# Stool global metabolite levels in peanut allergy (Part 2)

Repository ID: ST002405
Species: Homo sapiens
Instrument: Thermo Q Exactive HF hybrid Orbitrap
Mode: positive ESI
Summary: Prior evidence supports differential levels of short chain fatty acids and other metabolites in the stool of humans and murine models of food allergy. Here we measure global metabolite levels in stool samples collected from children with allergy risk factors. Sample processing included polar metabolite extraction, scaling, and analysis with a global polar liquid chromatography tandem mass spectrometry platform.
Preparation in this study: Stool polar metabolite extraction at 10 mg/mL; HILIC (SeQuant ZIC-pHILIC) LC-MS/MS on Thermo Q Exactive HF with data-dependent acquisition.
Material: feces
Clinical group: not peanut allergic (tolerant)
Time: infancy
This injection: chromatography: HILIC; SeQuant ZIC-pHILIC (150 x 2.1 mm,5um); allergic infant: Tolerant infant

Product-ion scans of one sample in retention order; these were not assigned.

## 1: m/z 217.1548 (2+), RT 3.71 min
vs (50-100%)	72.0816, 120.0447, 176.0742
s (20-50%)	172.0758, 199.0865
m (5-20%)	53.0394, 55.0552, 70.0661, 87.0272, 107.0494, 133.0524, 145.0655, 155.0604, 158.0478, 174.0789, 184.0631, 189.1028
w (0-5%)	131.0499, 144.0812

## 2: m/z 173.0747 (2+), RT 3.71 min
vs (50-100%)	173.0744
m (5-20%)	102.0377, 113.0713, 114.0916, 131.1181
w (0-5%)	61.0115, 69.0455, 70.6910, 71.6894, 72.0451, 72.0815, 74.0064, 77.9352, 78.0243, 78.0588, 78.0850, 81.4923, 81.5524, 81.5749, 85.2546, 93.5102, 98.1529, 100.0761, 107.8705, 108.5661, 121.7734, 129.0480, 155.0700

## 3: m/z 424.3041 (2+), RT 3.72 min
vs (50-100%)	353.2475, 389.2684
s (20-50%)	335.2368, 371.2581, 424.3060
m (5-20%)	79.0551, 91.0549, 95.0863, 105.0705, 142.0785, 143.0856, 145.1016, 155.0855, 157.1019, 169.1013, 181.1014, 183.1176, 245.1536, 253.1582, 271.1701, 317.2261, 407.2788
w (0-5%)	55.0552, 81.0707, 93.0703

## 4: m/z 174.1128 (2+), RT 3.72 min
vs (50-100%)	86.0971, 128.1072
s (20-50%)	132.1022
m (5-20%)	72.0815, 156.1024
w (0-5%)	118.0867

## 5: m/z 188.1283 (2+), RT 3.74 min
vs (50-100%)	142.1228
s (20-50%)	188.1285
m (5-20%)	70.0661, 71.0739, 86.0969

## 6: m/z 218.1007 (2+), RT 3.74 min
vs (50-100%)	218.1009
m (5-20%)	72.0816, 177.0773, 200.0902
w (0-5%)	53.0397, 55.0552, 70.0660, 73.0849, 74.5550, 74.5666, 77.8399, 77.8450, 77.9313, 81.3392, 85.0793, 86.0609, 89.0844, 118.0745, 120.0448, 121.0480, 131.2364, 144.0658, 159.0513, 172.1340, 173.0801, 176.0747, 185.0670, 200.0725

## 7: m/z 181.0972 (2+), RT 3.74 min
vs (50-100%)	135.0918, 137.1075, 181.0972
m (5-20%)	80.0503, 107.0609, 122.0841, 153.1025, 163.0869
w (0-5%)	120.0810

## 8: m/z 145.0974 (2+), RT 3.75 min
vs (50-100%)	88.0764
m (5-20%)	70.0659, 145.0974
w (0-5%)	114.0554

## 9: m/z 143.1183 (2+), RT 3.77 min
vs (50-100%)	143.1180
s (20-50%)	61.0405
m (5-20%)	55.0552, 83.0863
w (0-5%)	55.5209, 69.3677, 75.4003, 77.9373, 78.4884, 81.9942, 85.8083, 86.0468, 86.0791, 90.0242, 94.4067, 126.0914, 137.4671

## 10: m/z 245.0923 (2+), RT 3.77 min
vs (50-100%)	245.0923
m (5-20%)	130.0501
w (0-5%)	53.0396, 77.9341, 83.0611, 84.0451, 85.3387, 86.0971, 86.3541, 99.0809, 120.0447, 120.0572, 129.0664, 131.0496, 132.0558, 146.0602, 147.0763, 155.0614, 156.0682, 158.0603, 159.0684, 173.0714, 174.0790, 184.0627, 185.0714, 201.0666, 202.0733, 203.0817

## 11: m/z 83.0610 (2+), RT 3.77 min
vs (50-100%)	83.0611
m (5-20%)	54.0528, 54.1227, 64.4103, 66.2587, 67.0550, 68.9972, 71.9024, 71.9155, 71.9283, 74.9728, 74.9951, 75.0219, 75.0458, 75.0512, 75.0818, 77.9364, 78.2863, 78.2913, 78.3207, 78.3456, 85.5658, 85.7408, 89.6043, 89.6114, 89.6205, 93.8564, 93.9478

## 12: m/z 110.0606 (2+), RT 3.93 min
vs (50-100%)	110.0605
m (5-20%)	65.0394, 92.0502
w (0-5%)	67.0424, 77.9438, 78.4743, 78.5430, 78.5765, 78.5819, 78.5877, 81.9972, 82.0659, 82.0847, 82.1116, 84.6030, 85.8846, 85.9034, 86.3646, 89.8999, 89.9073, 89.9301, 89.9439, 89.9513, 90.0092, 93.0341, 94.1273, 94.2619, 107.8818

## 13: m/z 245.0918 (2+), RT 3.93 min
vs (50-100%)	245.0923
w (0-5%)	70.6988, 77.8152, 77.8288, 77.8339, 83.0609, 84.0451, 85.0042, 93.2921, 107.8849, 120.0449, 129.0660, 130.0500, 131.0513, 132.0543, 133.0527, 146.0598, 147.0767, 155.0609, 156.0691, 158.0604, 159.0688, 173.0714, 174.0790, 184.0632, 201.0660, 202.0739, 203.0825

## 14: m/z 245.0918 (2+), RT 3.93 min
vs (50-100%)	245.0922
m (5-20%)	202.0746
w (0-5%)	75.1847, 78.4754, 78.4898, 78.5035, 81.9301, 82.0026, 84.0451, 85.7729, 86.0973, 120.0446, 129.0665, 130.0499, 130.8295, 131.0511, 132.0553, 133.0519, 146.0602, 147.0771, 159.0676, 160.0759, 173.0709, 174.0803, 180.2975, 184.0634, 201.0662, 203.0821

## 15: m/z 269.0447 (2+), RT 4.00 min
vs (50-100%)	88.0222, 119.9939
s (20-50%)	148.0427, 151.9659, 269.0450
m (5-20%)	76.0223, 102.0378
w (0-5%)	122.0095, 131.0162, 153.9811

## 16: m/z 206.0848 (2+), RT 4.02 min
vs (50-100%)	142.0687, 188.0743
s (20-50%)	74.0609, 87.0270, 206.0846
m (5-20%)	56.0504, 61.0115, 68.0503, 70.0660, 73.0114, 86.0606, 104.0535, 112.0758, 114.0552, 133.0320, 150.0584, 158.0807, 160.0789
w (0-5%)	69.0345, 78.5505, 81.9243, 85.6581, 88.0222, 89.9400, 96.2261, 107.8781, 109.0877, 120.0477

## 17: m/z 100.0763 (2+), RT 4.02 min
vs (50-100%)	100.0763
m (5-20%)	56.0504
w (0-5%)	55.0551, 70.0659, 71.0738, 72.0451, 72.0816, 75.3390, 75.4004, 78.6184, 78.6456, 78.6525, 78.6689, 78.6810, 78.7173, 82.0658, 82.2271, 82.2428, 82.2533, 83.0500, 83.0862, 85.9249

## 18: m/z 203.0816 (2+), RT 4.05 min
vs (50-100%)	203.0817
m (5-20%)	120.0447, 158.0601, 185.0711
w (0-5%)	56.0504, 82.0659, 86.0972, 103.0549, 107.0861, 130.0656, 131.0495, 133.0526, 140.0499, 157.0764, 162.0581, 175.0866

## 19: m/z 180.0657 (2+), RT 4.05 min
vs (50-100%)	105.0340
m (5-20%)	95.0499
w (0-5%)	53.0397, 180.0664

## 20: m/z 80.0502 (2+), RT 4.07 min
vs (50-100%)	80.0503
w (0-5%)	53.0395

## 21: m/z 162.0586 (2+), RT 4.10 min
vs (50-100%)	116.0533, 162.0577
s (20-50%)	87.0270
m (5-20%)	70.0659, 144.0553, 145.0312
w (0-5%)	101.0424, 133.0320

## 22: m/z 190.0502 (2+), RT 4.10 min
vs (50-100%)	162.0551, 190.0501
s (20-50%)	144.0657
m (5-20%)	58.0660, 89.0393, 98.0606, 116.0500
w (0-5%)	76.0223, 100.0763

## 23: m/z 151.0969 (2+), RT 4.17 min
vs (50-100%)	89.0604
s (20-50%)	109.0111, 124.0217
w (0-5%)	65.0395, 80.0502, 85.6605, 85.8801, 86.3679, 96.2286, 105.0704, 107.8875

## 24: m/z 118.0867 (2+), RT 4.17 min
vs (50-100%)	62.0609, 72.0816
s (20-50%)	57.0345, 100.0765, 101.0607
m (5-20%)	55.0553, 55.6272, 58.0661, 58.9372, 69.0559, 75.0559, 75.1419, 77.8279, 78.3513, 78.3980, 78.4122, 78.4294, 81.9718, 85.6460, 85.6873, 86.3657, 94.1014, 107.8834, 114.7884, 118.0869, 128.2844, 130.7812
w (0-5%)	94.0603

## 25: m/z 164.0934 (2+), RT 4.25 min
vs (50-100%)	164.0933
w (0-5%)	58.9366, 64.4173, 75.2550, 75.2791, 77.9433, 78.4493, 78.5923, 78.6132, 82.0399, 85.8092, 85.9000, 86.3648, 94.0405, 96.2292, 100.0249, 107.8850, 108.0436, 118.0491, 119.0360, 120.0432, 121.0510, 122.0273, 122.0595, 123.0666, 146.0615, 149.0697, 162.0780

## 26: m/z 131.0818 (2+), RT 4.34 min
vs (50-100%)	88.0764
m (5-20%)	70.0660, 131.0816
w (0-5%)	70.0296, 114.0554

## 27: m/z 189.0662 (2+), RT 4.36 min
vs (50-100%)	189.0661
s (20-50%)	171.0555
m (5-20%)	120.0448, 144.0447
w (0-5%)	65.0395, 143.0615, 161.0714

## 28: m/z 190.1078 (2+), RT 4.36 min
vs (50-100%)	162.0551
s (20-50%)	144.0656
m (5-20%)	89.0393, 98.0606, 116.0499
w (0-5%)	144.0447, 172.0586

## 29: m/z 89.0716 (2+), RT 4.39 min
vs (50-100%)	72.0452
m (5-20%)	72.0815, 89.0716

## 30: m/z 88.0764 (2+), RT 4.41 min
vs (50-100%)	88.0764
s (20-50%)	70.0660
w (0-5%)	58.9332, 64.4128, 66.8401, 69.5951, 75.6232, 75.6598, 75.7087, 75.7856, 77.7585, 77.9403, 78.8876, 78.9118, 78.9648, 78.9839, 78.9890, 79.0639, 79.1460, 82.5123, 82.5321, 82.6764, 86.3315, 86.3614, 90.3921, 96.2242, 100.1614, 107.8715

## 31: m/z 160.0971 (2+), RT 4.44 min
vs (50-100%)	72.0816
s (20-50%)	114.0916, 118.0866
m (5-20%)	55.0551, 100.0765, 101.0795, 114.0373, 142.0865
w (0-5%)	58.0660

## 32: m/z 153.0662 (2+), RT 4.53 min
vs (50-100%)	92.0502, 153.0655
s (20-50%)	108.0448
m (5-20%)	80.0502, 136.0394
w (0-5%)	53.0394, 77.7923, 81.4223, 85.1671, 86.3608, 95.0137, 103.0626, 107.8781, 111.0639

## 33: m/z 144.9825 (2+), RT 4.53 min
vs (50-100%)	62.9299, 121.9666
m (5-20%)	103.9568, 144.9821
w (0-5%)	78.6096, 82.0849, 85.8581

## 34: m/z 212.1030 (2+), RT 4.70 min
vs (50-100%)	58.0660, 70.0659, 72.0815, 166.0977
s (20-50%)	88.0760, 90.0921, 123.0113, 138.1028
m (5-20%)	59.0497, 121.0762, 168.0684

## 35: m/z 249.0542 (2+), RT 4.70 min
vs (50-100%)	152.0707, 232.0276
s (20-50%)	110.0605
w (0-5%)	93.0345, 111.0450

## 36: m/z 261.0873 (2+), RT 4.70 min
vs (50-100%)	261.0872
s (20-50%)	215.0818
m (5-20%)	78.0346, 217.0972
w (0-5%)	51.0238, 68.0502, 78.4786, 82.0047, 85.7740, 89.8093, 120.0446, 152.4589, 169.0761, 170.0603, 187.0860, 188.0706, 197.0709, 243.0763

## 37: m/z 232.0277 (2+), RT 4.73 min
vs (50-100%)	152.0708
s (20-50%)	110.0605, 232.0275
w (0-5%)	65.0394, 93.0343, 111.0442

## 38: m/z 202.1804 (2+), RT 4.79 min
vs (50-100%)	202.1803
s (20-50%)	102.0918
m (5-20%)	62.0609
w (0-5%)	57.0707, 58.0659, 81.0703, 84.0815, 85.0655, 86.0971

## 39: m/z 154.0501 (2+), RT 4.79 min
vs (50-100%)	154.0502
m (5-20%)	92.0501, 93.0533, 95.0610, 108.0449, 109.0481, 111.0637, 136.0391, 137.0430
w (0-5%)	53.0396, 54.0428, 68.0502, 78.4271, 78.5430, 78.5660, 80.0502, 81.0536, 81.9902, 95.0134, 96.0169, 97.0485, 108.0816, 110.0606, 112.0872, 126.0556, 127.0583, 136.0765, 136.0863

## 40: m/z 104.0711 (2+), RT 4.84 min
vs (50-100%)	62.0609, 86.0606
s (20-50%)	104.0714
m (5-20%)	75.6716, 78.9980, 86.3688, 87.0446
w (0-5%)	57.0346, 64.2763, 66.8944, 69.6012, 69.9517, 70.6936, 72.5553, 72.5787, 72.8996, 79.0083, 79.0973, 79.1973, 82.5719, 82.6499, 82.7564, 82.8148, 82.8396, 86.3599, 90.4284, 92.7437, 107.8765

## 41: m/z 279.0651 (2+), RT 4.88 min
vs (50-100%)	108.0450, 182.0814, 262.0382
m (5-20%)	80.0503, 120.0814, 132.0655, 149.0236

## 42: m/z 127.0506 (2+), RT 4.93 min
vs (50-100%)	127.0504
s (20-50%)	110.0241
m (5-20%)	84.0450, 109.0400
w (0-5%)	54.0348, 56.0504, 68.4417, 77.6133, 77.6589, 77.7025, 77.9465, 82.0291, 84.8729, 84.9753, 86.3670, 88.8704, 99.0445, 110.0602, 131.3632

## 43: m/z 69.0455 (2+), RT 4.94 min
vs (50-100%)	69.0456
w (0-5%)	81.2756

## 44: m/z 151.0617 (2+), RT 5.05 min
vs (50-100%)	151.0616
m (5-20%)	94.0407, 110.0353
w (0-5%)	55.0300, 67.0298, 82.0406, 128.0458

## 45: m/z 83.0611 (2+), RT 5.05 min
vs (50-100%)	83.0611
m (5-20%)	59.1320, 61.0216, 69.3197, 74.6924, 74.9743, 77.9173, 77.9407, 77.9524, 77.9571, 77.9721, 77.9770, 78.0026, 78.0717, 78.0943, 78.1682, 80.9323, 81.4143, 81.4405, 81.5391, 81.5458, 85.1857, 85.1978, 85.2983, 85.3973, 86.3589, 93.6530, 103.1146

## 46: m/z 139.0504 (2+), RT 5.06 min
vs (50-100%)	121.0400
s (20-50%)	93.0454
m (5-20%)	139.0502

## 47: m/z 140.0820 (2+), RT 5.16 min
vs (50-100%)	81.0454, 140.0817
s (20-50%)	122.0716
m (5-20%)	54.0347, 122.0436

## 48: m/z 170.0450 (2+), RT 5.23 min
vs (50-100%)	95.0134
s (20-50%)	124.0396
m (5-20%)	110.0719, 134.0602, 152.0343, 152.0709, 170.0445

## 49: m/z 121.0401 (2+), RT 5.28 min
vs (50-100%)	121.0400
s (20-50%)	93.0454
m (5-20%)	66.0347

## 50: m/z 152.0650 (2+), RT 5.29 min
vs (50-100%)	152.0654
m (5-20%)	110.0354, 111.0391
w (0-5%)	55.0301, 59.0501, 69.0343, 73.0657, 75.1500, 78.4771, 78.5015, 78.5474, 82.0408, 82.2272, 83.0440, 89.0601, 89.8340, 94.0406, 95.0136, 95.0377, 95.0438, 96.0815, 107.8795, 110.0605, 111.0321, 124.0399, 124.0757, 134.0610, 135.1022

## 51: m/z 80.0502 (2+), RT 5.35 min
vs (50-100%)	80.0502
w (0-5%)	53.0394
